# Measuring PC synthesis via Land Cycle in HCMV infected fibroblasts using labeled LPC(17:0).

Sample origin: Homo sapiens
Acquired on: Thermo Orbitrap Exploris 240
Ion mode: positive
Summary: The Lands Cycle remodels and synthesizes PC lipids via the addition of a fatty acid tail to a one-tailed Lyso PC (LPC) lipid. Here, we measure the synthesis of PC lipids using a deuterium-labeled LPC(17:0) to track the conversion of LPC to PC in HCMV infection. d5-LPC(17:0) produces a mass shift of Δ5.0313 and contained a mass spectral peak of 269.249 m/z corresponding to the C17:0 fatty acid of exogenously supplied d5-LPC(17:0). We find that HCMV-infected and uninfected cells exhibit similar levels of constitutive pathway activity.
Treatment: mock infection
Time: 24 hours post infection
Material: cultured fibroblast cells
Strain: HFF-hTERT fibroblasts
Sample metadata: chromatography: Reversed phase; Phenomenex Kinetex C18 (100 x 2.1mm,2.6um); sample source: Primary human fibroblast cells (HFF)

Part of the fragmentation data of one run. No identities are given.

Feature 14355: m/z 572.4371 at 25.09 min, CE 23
**big peaks [over 20%]** 484.2047	133.1404	516.1321	66.9580	456.4488	141.1066	214.9239

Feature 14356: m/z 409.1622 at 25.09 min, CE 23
**big peaks [over 20%]** 409.1622	227.9906	310.2333	55.0002	172.8807	64.0462	324.9169

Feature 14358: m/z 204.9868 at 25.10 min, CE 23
**big peaks [over 20%]** 204.9870
**mid-size peaks [5 to 20%]** 88.9781	183.1317	106.9422	72.0601

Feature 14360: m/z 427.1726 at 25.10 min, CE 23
**big peaks [over 20%]** 427.1728	51.7295	59.3232
**mid-size peaks [5 to 20%]** 331.0714	99.4159	50.8027	85.6652	67.4131	55.4073	73.5840	159.5867	54.2113	71.5548	163.3995	53.5737	117.2020	67.7556	119.7315

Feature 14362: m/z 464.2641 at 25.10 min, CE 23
**big peaks [over 20%]** 210.0859	427.7820	77.9278	274.8152

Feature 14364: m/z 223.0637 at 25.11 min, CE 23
**big peaks [over 20%]** 223.0641
**mid-size peaks [5 to 20%]** 163.9049	130.0370	77.0317

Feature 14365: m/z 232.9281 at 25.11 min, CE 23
**big peaks [over 20%]** 232.9282	71.5630	51.1347	100.3813	192.4464	76.4577	72.1295	74.5313

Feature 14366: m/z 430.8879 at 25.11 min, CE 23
**big peaks [over 20%]** 361.0273	191.0733	63.9874	211.1814

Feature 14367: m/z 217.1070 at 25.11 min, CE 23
**big peaks [over 20%]** 217.1055	155.0702	207.9269

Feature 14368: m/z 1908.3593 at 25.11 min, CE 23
**big peaks [over 20%]** 1830.5221	1522.1276	244.1489	625.4980	332.1478	970.6782	368.2378

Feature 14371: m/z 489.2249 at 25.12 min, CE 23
**big peaks [over 20%]** 489.2243
**mid-size peaks [5 to 20%]** 400.9852	100.9981	346.9430	366.2392	456.8498

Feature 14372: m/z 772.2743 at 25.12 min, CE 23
**big peaks [over 20%]** 369.1208	295.1036	363.1727	182.9366	635.2191

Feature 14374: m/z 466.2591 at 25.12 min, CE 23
**big peaks [over 20%]** 111.0659	200.7440	374.5196	431.5735	65.9341	152.5424	69.6232

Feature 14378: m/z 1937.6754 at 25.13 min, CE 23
**big peaks [over 20%]** 857.8699	1137.3354	1117.0831	1219.4211	199.8773	527.0674	194.8864

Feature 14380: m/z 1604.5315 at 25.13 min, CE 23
**big peaks [over 20%]** 1475.8309	184.1640	1453.7786	442.2088	156.9245	175.4898	425.4193	740.7390	183.6872	209.2832	182.0485

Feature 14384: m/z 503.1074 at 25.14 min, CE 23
**big peaks [over 20%]** 299.0623	415.0369	149.0453	167.0555	281.0507	297.0435	137.1145	129.9179	298.3079	388.0640	323.8895
**mid-size peaks [5 to 20%]** 189.8447	200.0797	427.1086	118.9941	98.9364	63.0322

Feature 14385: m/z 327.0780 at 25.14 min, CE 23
**big peaks [over 20%]** 327.0784	118.5600	75.8991	107.2010	90.3373	60.8782	139.5519

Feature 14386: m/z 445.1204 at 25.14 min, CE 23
**big peaks [over 20%]** 359.0290	51.9873	64.0636	269.2241

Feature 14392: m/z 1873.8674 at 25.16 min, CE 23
**big peaks [over 20%]** 202.0657	616.1324	611.1030	1200.7034	620.8488	158.5869	158.9942	231.0172	156.3517

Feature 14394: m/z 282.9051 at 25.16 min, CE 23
**big peaks [over 20%]** 157.4583	119.7096	53.5065	61.2113	263.8072	52.6632	117.7721	78.6660	280.6820	78.3905

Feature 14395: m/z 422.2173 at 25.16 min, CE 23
**big peaks [over 20%]** 166.8994	184.1426	128.9513	218.0655	82.9876	144.0004	403.7422	51.9290

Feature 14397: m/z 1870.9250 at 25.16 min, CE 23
**big peaks [over 20%]** 1254.0945	754.1343	803.8629	761.1061	467.7389	705.6216	666.0049

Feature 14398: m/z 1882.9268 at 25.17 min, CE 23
**big peaks [over 20%]** 296.4612	826.9650	609.2444	1501.0099	417.6553	151.4007	350.0695	189.6891	151.5364	317.9296

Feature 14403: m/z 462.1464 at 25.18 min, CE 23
**big peaks [over 20%]** 203.0852
**mid-size peaks [5 to 20%]** 237.9779	286.1600	91.8748	162.1495	122.8695	255.9337	213.8989

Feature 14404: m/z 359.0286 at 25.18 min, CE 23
**big peaks [over 20%]** 179.9548	104.0604	95.0370

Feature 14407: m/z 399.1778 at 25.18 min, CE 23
**big peaks [over 20%]** 399.1778
**small peaks [up to 5%]** 277.8746	141.8810	134.9657	150.9525	71.9548	326.3419	155.0421

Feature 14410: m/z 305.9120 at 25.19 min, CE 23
**big peaks [over 20%]** 77.2962	262.3510	81.8561	65.4293	53.7245	63.8334	52.7827	110.8246	56.8442	50.5666	69.5406	67.2833	56.7178	159.7529	109.3544	57.5991

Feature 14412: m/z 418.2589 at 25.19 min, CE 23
**big peaks [over 20%]** 329.3859	87.0077	269.7762	99.8946	178.9822	229.0175	147.9861

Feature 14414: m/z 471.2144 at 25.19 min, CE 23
**big peaks [over 20%]** 471.2138	103.0981	164.0928	126.1234	403.9964	68.9859	321.2395	71.0525	395.1777

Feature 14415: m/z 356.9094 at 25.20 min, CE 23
**big peaks [over 20%]** 202.0656	287.0076

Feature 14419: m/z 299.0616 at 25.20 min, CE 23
**big peaks [over 20%]** 299.0617	135.0028	56.0767	62.9758	206.0799

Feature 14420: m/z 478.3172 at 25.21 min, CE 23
**big peaks [over 20%]** 261.7617	356.9608	73.8968	417.7131	131.0371	143.1701	184.1619	104.0394

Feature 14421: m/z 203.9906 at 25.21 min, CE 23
**big peaks [over 20%]** 203.9905	202.0656
**mid-size peaks [5 to 20%]** 79.0354	140.8716	88.9781	114.1350	55.0266	187.1122	58.0651	56.8929

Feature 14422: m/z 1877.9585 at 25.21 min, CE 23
**big peaks [over 20%]** 1802.4503	179.9870	187.3477	168.5634

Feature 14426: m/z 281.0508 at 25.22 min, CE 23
**big peaks [over 20%]** 281.0518	92.0141	137.1428	88.9782	251.2543

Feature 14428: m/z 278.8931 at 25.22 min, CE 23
**big peaks [over 20%]** 202.0889	80.9478	85.0119	82.0390	245.2370

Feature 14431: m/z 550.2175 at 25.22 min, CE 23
**big peaks [over 20%]** 429.3613	228.9689	200.1640	60.0439	58.8999	60.9566

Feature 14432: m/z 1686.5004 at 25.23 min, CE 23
**big peaks [over 20%]** 202.0888	703.9474	264.1500	337.8055	294.5323	838.6690	248.3232	217.9033	315.6142

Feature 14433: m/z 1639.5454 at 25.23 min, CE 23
**big peaks [over 20%]** 202.0888	674.4525	281.6937	341.9600	1309.1975	207.1724

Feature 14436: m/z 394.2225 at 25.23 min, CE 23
**big peaks [over 20%]** 376.7344	323.7104	56.0487

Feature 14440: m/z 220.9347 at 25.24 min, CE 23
**big peaks [over 20%]** 90.9766
**mid-size peaks [5 to 20%]** 88.9781	114.0947	52.0302	195.0189

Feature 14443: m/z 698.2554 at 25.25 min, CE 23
**big peaks [over 20%]** 239.0956	369.1224	295.1031	221.0838	395.2039	83.1123	176.0838	564.0262	321.9940

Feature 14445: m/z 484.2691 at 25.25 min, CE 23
**big peaks [over 20%]** 484.2747	442.4155	313.3510	61.9193	67.0190

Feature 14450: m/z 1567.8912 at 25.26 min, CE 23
**big peaks [over 20%]** 1529.2343	153.2297	508.2943	483.3457	184.1002	203.2722

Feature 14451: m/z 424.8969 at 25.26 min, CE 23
**big peaks [over 20%]** 160.9288	67.0738	197.2355	220.9041	118.1276

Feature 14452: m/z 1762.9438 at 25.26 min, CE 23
**big peaks [over 20%]** 439.8879	283.1249

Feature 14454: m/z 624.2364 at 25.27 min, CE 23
**big peaks [over 20%]** 239.0949	295.1032	369.1212	578.0901	70.9800	175.1666	142.1590	266.1310	356.3045	396.3780	436.9637	255.0217	221.0838	182.8505	328.0233

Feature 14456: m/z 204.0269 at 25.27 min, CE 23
**big peaks [over 20%]** 204.0266
**mid-size peaks [5 to 20%]** 161.8703	46.0635

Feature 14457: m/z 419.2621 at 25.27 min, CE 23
**big peaks [over 20%]** 203.0836	329.8941	80.8792	366.2935	317.9911	325.2554

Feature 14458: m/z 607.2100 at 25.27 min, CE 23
**big peaks [over 20%]** 597.5001	320.3800	574.0250	365.8094	595.9719	374.2846	98.0708	530.9824	270.3095	505.9585

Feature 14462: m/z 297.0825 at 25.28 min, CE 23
**big peaks [over 20%]** 202.0888	63.9075	271.0348	113.8946	50.9347	244.2236	99.0938

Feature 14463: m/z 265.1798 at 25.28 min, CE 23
**big peaks [over 20%]** 265.1804	78.0171	235.2853	167.2103

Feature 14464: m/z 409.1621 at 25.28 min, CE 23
**big peaks [over 20%]** 409.1622	82.8989	172.8044	128.1248	137.8913	87.9199

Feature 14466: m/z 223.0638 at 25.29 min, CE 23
**big peaks [over 20%]** 223.0636
**mid-size peaks [5 to 20%]** 63.0186	156.8989	149.8464

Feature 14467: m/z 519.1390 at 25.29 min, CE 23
**big peaks [over 20%]** 299.0627	415.0336	130.1678	269.0060	308.1103	136.9666	104.9769	341.0237	156.0930	359.0308

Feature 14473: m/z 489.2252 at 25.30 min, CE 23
**big peaks [over 20%]** 489.2254
**mid-size peaks [5 to 20%]** 302.0560	143.9702	305.1225	52.0262	268.3009

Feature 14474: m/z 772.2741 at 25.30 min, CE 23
**big peaks [over 20%]** 80.9479	754.6813	366.7619	411.9250

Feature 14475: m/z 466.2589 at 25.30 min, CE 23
**big peaks [over 20%]** 51.6871	53.0762	90.3817	76.8271	402.0587	192.6170	121.3761	106.1584	84.1224	126.5410

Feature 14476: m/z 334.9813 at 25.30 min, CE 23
**big peaks [over 20%]** 205.0238	56.0555	127.0271

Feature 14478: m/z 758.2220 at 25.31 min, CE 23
**big peaks [over 20%]** 299.0616	503.1068	429.0887	359.0286	415.0359	355.0699	281.0508	239.0950
**mid-size peaks [5 to 20%]** 221.0844	341.0181	167.0556	149.0450	758.2227	225.0433	295.1019
**small peaks [up to 5%]** 80.9478	591.5167	377.6665	88.9782	504.1132	148.1487	299.7966
